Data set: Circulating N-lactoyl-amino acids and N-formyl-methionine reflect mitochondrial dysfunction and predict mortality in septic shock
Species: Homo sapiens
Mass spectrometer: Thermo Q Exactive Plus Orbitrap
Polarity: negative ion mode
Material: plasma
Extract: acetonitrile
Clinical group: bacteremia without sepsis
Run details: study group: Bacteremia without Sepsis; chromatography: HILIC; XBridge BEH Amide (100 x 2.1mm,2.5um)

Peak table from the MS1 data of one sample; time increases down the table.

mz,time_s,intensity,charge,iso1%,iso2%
273.057,194,6.6e4,-,-,-
260.114,194,6.5e4,-,-,-
135.971,194,6.2e4,-,-,-
460.648,194,6.0e4,-,-,-
186.002,194,6.0e4,-,-,-
458.651,194,5.6e4,-,-,-
476.182,194,5.1e4,-,-,-
192.088,194,4.8e4,-,-,-
153.030,194,4.6e4,-,-,-
158.847,194,4.2e4,-,-,-
346.117,194,4.1e4,-,-,-
446.671,194,4.0e4,-,-,-
400.101,194,3.6e4,-,-,-
248.979,194,3.5e4,-,-,-
138.890,194,3.3e4,-,-,-
159.939,194,3.0e4,-,-,-
162.842,195,5.5e5,-,-,-
164.839,195,4.6e5,-,-,-
383.013,195,3.1e5,-,-,-
99.009,195,2.8e5,-,-,-
343.995,195,1.9e5,-,-,-
371.105,195,1.7e5,-,-,-
257.151,195,1.7e5,-,-,-
147.030,195,1.7e5,-,-,-
257.078,195,1.6e5,-,-,-
313.073,195,1.6e5,-,-,-
385.010,195,1.5e5,-,-,-
182.032,195,1.4e5,-,-,-
278.975,195,1.3e5,-,-,-
186.041,195,1.3e5,-,-,-
149.987,195,1.1e5,-,-,-
127.021,195,1.1e5,-,-,-
209.934,195,1.1e5,-,-,-
169.834,195,1.0e5,-,-,-
301.051,195,9.8e4,-,-,-
243.027,195,9.4e4,-,-,-
291.075,195,9.4e4,-,-,-
149.025,195,8.9e4,-,-,-
175.001,195,8.6e4,-,-,-
170.997,195,8.3e4,-,-,-
184.005,195,8.1e4,-,-,-
215.033,195,8.1e4,-,-,-
191.011,195,7.6e4,-,-,-
262.060,195,7.2e4,-,-,-
90.010,195,7.2e4,-,-,-
92.925,195,6.7e4,-,-,-
402.689,195,6.7e4,-,-,-
327.067,195,6.7e4,-,-,-
276.516,195,6.5e4,-,-,-
191.108,195,5.9e4,-,-,-
388.712,195,5.8e4,-,-,-
442.677,195,5.7e4,-,-,-
178.959,195,5.5e4,-,-,-
444.674,195,5.5e4,-,-,-
79.957,195,5.4e4,-,-,-
129.014,195,5.4e4,-,-,-
217.027,195,5.3e4,-,-,-
280.937,195,5.2e4,-,-,-
258.992,195,5.0e4,-,-,-
277.096,195,4.9e4,-,-,-
171.831,195,4.8e4,-,-,-
199.007,195,4.8e4,-,-,-
211.931,195,4.4e4,-,-,-
442.141,195,4.4e4,-,-,-
127.074,195,4.4e4,-,-,-
127.032,195,4.1e4,-,-,-
252.979,195,3.8e4,-,-,-
313.120,195,3.3e4,-,-,-
372.971,195,3.2e4,-,-,-
249.088,195,3.0e4,-,-,-
220.971,196,4.0e5,-,-,-
210.932,196,3.9e5,-,-,-
161.009,196,3.8e5,-,-,-
315.042,196,3.7e5,1,11,-
190.054,196,2.8e5,-,-,-
193.062,196,2.7e5,-,-,-
302.065,196,2.0e5,1,21,28
158.939,196,1.8e5,-,-,-
293.176,196,1.6e5,-,-,-
275.036,196,1.2e5,-,-,-
292.071,196,1.1e5,-,-,-
465.249,196,7.6e4,-,-,-
200.986,196,6.9e4,-,-,-
122.976,196,6.4e4,-,-,-
221.053,196,6.3e4,-,-,-
151.113,196,6.1e4,-,-,-
291.083,196,5.6e4,-,-,-
111.009,196,5.6e4,-,-,-
188.093,196,5.5e4,-,-,-
211.061,196,5.3e4,-,-,-
173.057,196,5.2e4,-,-,-
122.036,196,4.7e4,-,-,-
257.043,196,4.4e4,-,-,-
218.990,196,4.2e4,-,-,-
273.038,196,4.1e4,-,-,-
202.961,196,4.1e4,-,-,-
94.922,196,4.1e4,-,-,-
134.061,196,3.0e4,-,-,-
151.022,196,2.8e4,-,-,-
181.000,197,6.1e5,-,-,-
195.103,197,4.1e5,1,13,-
176.039,197,3.5e5,-,-,-
312.908,197,3.1e5,1,21,38
276.978,197,2.8e5,-,-,-
84.951,197,2.2e5,-,-,-
166.984,197,1.0e5,-,-,-
250.982,197,7.3e4,-,-,-
161.842,197,6.8e4,-,-,-
110.036,197,5.7e4,-,-,-
159.845,197,5.4e4,-,-,-
275.982,197,5.1e4,-,-,-
267.135,197,5.0e4,-,-,-
300.968,197,5.0e4,-,-,-
112.012,197,3.8e4,-,-,-
129.024,197,3.5e4,-,-,-
200.034,199,1.6e5,-,-,-
197.046,199,8.8e4,-,-,-
277.089,199,8.5e4,-,-,-
202.032,199,6.0e4,-,-,-
434.893,199,4.4e4,-,-,-
250.945,199,4.0e4,-,-,-
163.839,199,3.7e4,-,-,-
275.935,199,2.9e4,-,-,-
330.919,200,6.1e5,1,23,42
164.058,200,5.1e5,1,8,-
329.923,200,1.3e5,-,-,-
286.912,200,5.3e4,-,-,-
311.912,200,5.0e4,-,-,-
233.935,200,2.9e4,-,-,-
255.938,200,2.7e4,-,-,-
160.842,201,6.0e5,-,-,-
162.839,201,5.7e5,-,-,-
172.958,201,6.9e4,-,-,-
257.925,201,6.9e4,-,-,-
222.991,201,4.2e4,-,-,-
336.899,201,3.1e4,-,-,-
196.986,201,3.0e4,-,-,-
214.996,202,1.3e5,-,-,-
276.932,202,1.2e5,-,-,-
346.092,202,1.1e5,-,-,-
310.116,202,8.3e4,-,-,-
253.019,202,7.8e4,-,-,-
367.055,202,5.9e4,-,-,-
281.068,202,3.4e4,-,-,-
348.089,202,3.3e4,-,-,-
259.921,203,5.2e4,-,-,-
216.993,203,4.5e4,-,-,-
282.052,203,3.6e4,-,-,-
245.078,205,3.7e5,1,10,-
305.099,205,5.6e4,-,-,-
185.022,206,2.1e5,-,-,-
385.028,206,6.9e4,-,-,-
158.119,206,4.9e4,-,-,-
276.055,206,2.4e4,-,-,-
157.037,207,7.5e5,1,6,-
258.921,207,2.9e5,-,-,-
114.031,207,7.4e4,-,-,-
187.019,207,7.3e4,-,-,-
97.005,207,4.7e4,-,-,-
330.124,207,3.4e4,-,-,-
269.078,207,2.5e4,-,-,-
102.010,207,2.4e4,-,-,-
137.036,208,1.9e5,-,-,-
293.055,208,1.8e5,1,12,32
257.078,208,1.5e5,-,-,-
193.013,208,5.7e4,-,-,-
162.042,208,4.1e4,-,-,-
94.030,208,3.7e4,-,-,-
260.918,208,3.2e4,-,-,-
248.023,208,2.8e4,-,-,-
583.256,208,2.3e4,-,-,-
75.009,210,5.8e5,-,-,-
99.926,210,6.3e4,-,-,-
232.925,210,4.9e4,-,-,-
380.906,210,3.5e4,-,-,-
277.931,210,2.5e4,-,-,-
599.321,212,8.9e4,-,-,-
645.305,212,7.5e4,-,-,-
643.289,212,5.7e4,-,-,-
411.108,212,4.5e4,-,-,-
597.305,214,2.7e5,1,32,-
215.015,214,2.2e5,-,-,-
217.012,214,8.6e4,-,-,-
296.100,214,2.5e4,-,-,-
595.289,215,6.6e5,1,33,-
278.055,215,5.9e4,-,-,-
332.077,215,5.1e4,-,-,-
180.053,216,1.5e5,-,-,-
199.970,216,2.6e4,-,-,-
569.273,217,2.0e5,-,-,-
199.954,217,1.3e5,1,16,-
200.951,217,8.3e4,-,-,-
836.009,217,5.7e4,-,-,-
258.975,217,3.5e4,-,-,-
293.066,217,3.5e4,-,-,-
175.965,217,2.5e4,-,-,-
692.671,217,2.5e4,-,-,-
139.985,219,2.2e5,-,-,-
262.620,219,2.1e5,2,31,-
156.067,219,1.6e5,-,-,-
526.248,219,6.9e4,-,-,-
138.988,219,5.9e4,-,-,-
695.333,219,4.2e4,-,-,-
244.041,219,3.3e4,-,-,-
179.056,219,3.0e4,-,-,-
267.035,219,2.3e4,-,-,-
197.958,220,2.7e5,-,-,-
217.062,220,6.9e4,-,-,-
302.928,220,6.0e4,-,-,-
498.325,220,5.0e4,-,-,-
330.481,220,4.4e4,-,-,-
241.965,220,4.1e4,-,-,-
498.991,220,3.9e4,-,-,-
120.977,220,2.9e4,-,-,-
134.036,220,2.6e4,-,-,-
358.912,220,2.5e4,-,-,-
140.976,221,4.9e5,1,5,99
263.628,221,3.9e5,2,25,-
611.380,221,1.5e5,1,33,-
528.264,221,1.1e5,-,-,-
838.005,221,6.9e4,-,-,-
694.001,221,4.7e4,-,-,-
695.998,221,3.6e4,-,-,-
356.983,221,3.4e4,-,-,-
167.035,221,3.2e4,-,-,-
201.035,221,2.7e4,-,-,-
409.985,221,2.4e4,-,-,-
94.005,221,2.2e4,-,-,-
142.051,222,6.7e5,1,18,-
88.004,222,5.8e5,1,7,15
87.973,222,3.5e5,-,-,-
74.025,222,2.9e5,-,-,-
195.976,222,2.8e5,-,-,-
89.970,222,2.5e5,-,-,-
193.979,222,1.9e5,-,-,-
144.970,222,1.7e5,-,-,-
197.973,222,1.3e5,-,-,-
125.946,222,1.2e5,-,-,-
145.062,222,8.8e4,-,-,-
106.923,222,7.3e4,-,-,-
291.210,222,6.8e4,-,-,-
329.483,222,6.3e4,-,-,-
696.663,222,5.0e4,-,-,-
91.967,222,4.9e4,-,-,-
127.943,222,4.1e4,-,-,-
164.984,222,4.0e4,-,-,-
301.983,222,3.6e4,-,-,-
218.941,222,3.5e4,-,-,-
693.335,222,3.0e4,-,-,-
94.991,222,2.6e4,-,-,-
127.040,222,2.3e4,-,-,-
112.999,224,5.6e5,1,11,13
131.035,224,5.4e5,1,7,-
166.018,224,4.3e5,-,-,-
145.051,224,3.9e5,-,-,-
105.019,224,3.3e5,-,-,-
173.082,224,3.1e5,-,-,-
159.066,224,2.8e5,-,-,-
130.051,224,2.4e5,-,-,-
187.098,224,2.1e5,-,-,-
108.029,224,2.1e5,-,-,-
288.778,224,1.7e5,-,-,-
105.052,224,1.6e5,-,-,-
127.015,224,1.5e5,-,-,-
123.048,224,1.2e5,-,-,-
123.949,224,1.2e5,-,-,-
178.051,224,1.2e5,-,-,-
257.176,224,1.2e5,-,-,-
469.018,224,1.2e5,-,-,-
121.033,224,1.1e5,-,-,-
157.062,224,1.0e5,-,-,-
201.113,224,9.9e4,-,-,-
108.920,224,9.2e4,-,-,-
114.056,224,8.9e4,-,-,-
337.036,224,8.4e4,-,-,-
121.044,224,7.6e4,-,-,-
118.023,224,6.8e4,-,-,-
171.066,224,6.3e4,-,-,-
290.776,224,5.6e4,-,-,-
481.245,224,5.0e4,-,-,-
207.014,225,6.5e5,-,-,-
147.066,225,5.2e5,-,-,-
103.044,225,5.2e5,-,-,-
103.043,225,4.2e5,-,-,-
188.093,225,4.1e5,-,-,-
220.114,225,4.0e5,-,-,-
158.082,225,4.0e5,-,-,-
119.045,225,3.7e5,-,-,-
217.086,225,3.4e5,-,-,-
139.017,225,3.1e5,-,-,-
132.055,225,3.1e5,1,16,-
167.108,225,2.9e5,-,-,-
189.004,225,2.6e5,-,-,-
183.139,225,2.6e5,-,-,-
145.014,225,2.6e5,-,-,-
255.160,225,2.6e5,-,-,-
327.072,225,2.4e5,-,-,-
279.233,225,2.3e5,1,22,-
108.063,225,2.3e5,-,-,-
255.087,225,2.2e5,-,-,-
128.040,225,2.2e5,-,-,-
167.046,225,2.2e5,-,-,-
103.036,225,1.9e5,-,-,-
260.017,225,1.9e5,-,-,-
103.045,225,1.8e5,-,-,-
186.113,225,1.8e5,-,-,-
112.015,225,1.8e5,-,-,-
250.024,225,1.7e5,-,-,-
126.031,225,1.7e5,-,-,-
211.097,225,1.7e5,-,-,-
100.004,225,1.7e5,-,-,-
161.082,225,1.6e5,-,-,-
79.957,225,1.6e5,-,-,-
210.032,225,1.5e5,-,-,-
132.868,225,1.5e5,-,-,-
164.836,225,1.4e5,-,-,-
143.035,225,1.3e5,-,-,-
240.984,225,1.3e5,-,-,-
132.970,225,1.2e5,-,-,-
128.010,225,1.2e5,-,-,-
120.049,225,1.2e5,-,-,-
196.028,225,1.2e5,-,-,-
137.024,225,1.1e5,-,-,-
269.212,225,1.1e5,-,-,-
228.043,225,1.0e5,-,-,-
253.217,225,9.9e4,-,-,-
375.028,225,9.1e4,-,-,-
91.051,225,9.1e4,-,-,-
157.050,225,9.1e4,-,-,-
88.041,225,8.2e4,-,-,-
103.035,225,7.2e4,-,-,-
156.030,225,6.8e4,-,-,-
231.068,225,5.8e4,-,-,-
944.011,225,5.4e4,-,-,-
142.026,225,5.4e4,-,-,-
158.046,225,5.1e4,-,-,-
297.243,225,5.0e4,-,-,-
138.020,225,4.8e4,-,-,-
141.031,225,4.5e4,-,-,-
154.026,225,4.2e4,-,-,-
253.043,225,4.1e4,-,-,-
112.004,225,4.1e4,-,-,-
136.863,225,3.7e4,-,-,-
837.507,225,3.6e4,-,-,-
199.098,225,3.4e4,-,-,-
120.038,225,3.3e4,-,-,-
127.051,225,3.3e4,-,-,-
499.656,225,3.2e4,-,-,-
152.035,225,3.0e4,-,-,-
90.019,226,7.8e5,-,-,-
144.030,226,5.1e5,-,-,-
115.040,226,5.1e5,1,5,17
213.058,226,4.6e5,-,-,-
101.027,226,4.1e5,-,-,-
283.264,226,4.0e5,1,19,-
251.021,226,3.9e5,-,-,-
281.249,226,3.1e5,1,26,-
85.030,226,2.8e5,-,-,-
284.991,226,2.4e5,-,-,-
249.061,226,2.4e5,-,-,-
159.030,226,2.3e5,-,-,-
126.905,226,1.8e5,-,-,-
84.009,226,1.7e5,-,-,-
111.045,226,1.7e5,-,-,-
101.029,226,1.5e5,-,-,-
108.045,226,1.5e5,-,-,-
112.040,226,1.4e5,-,-,-
195.033,226,1.3e5,-,-,-
254.040,226,1.2e5,-,-,-
106.055,226,1.2e5,-,-,-
328.002,226,1.2e5,-,-,-
303.233,226,1.1e5,-,-,-
231.050,226,1.0e5,-,-,-
110.025,226,9.8e4,-,-,-
123.020,226,6.1e4,-,-,-
83.014,226,6.1e4,-,-,-
201.058,226,5.9e4,-,-,-
155.046,226,5.1e4,-,-,-
239.040,226,5.1e4,-,-,-
88.012,226,5.0e4,-,-,-
138.031,226,4.5e4,-,-,-
201.802,226,4.3e4,-,-,-
140.035,226,4.3e4,-,-,-
159.103,226,4.1e4,-,-,-
100.041,226,4.1e4,-,-,-
139.051,226,4.0e4,-,-,-
295.807,226,3.8e4,-,-,-
185.118,226,3.3e4,-,-,-
194.046,227,6.4e5,1,10,6
464.302,227,5.8e5,1,31,-
312.823,227,3.3e5,-,-,-
328.998,227,2.0e5,-,-,-
305.055,227,1.9e5,-,-,-
92.975,227,1.1e5,-,-,-
289.189,227,1.1e5,-,-,-
143.071,227,1.0e5,-,-,-
405.979,227,8.3e4,-,-,-
223.009,227,7.9e4,-,-,-
185.082,227,6.5e4,-,-,-
134.865,227,6.3e4,-,-,-
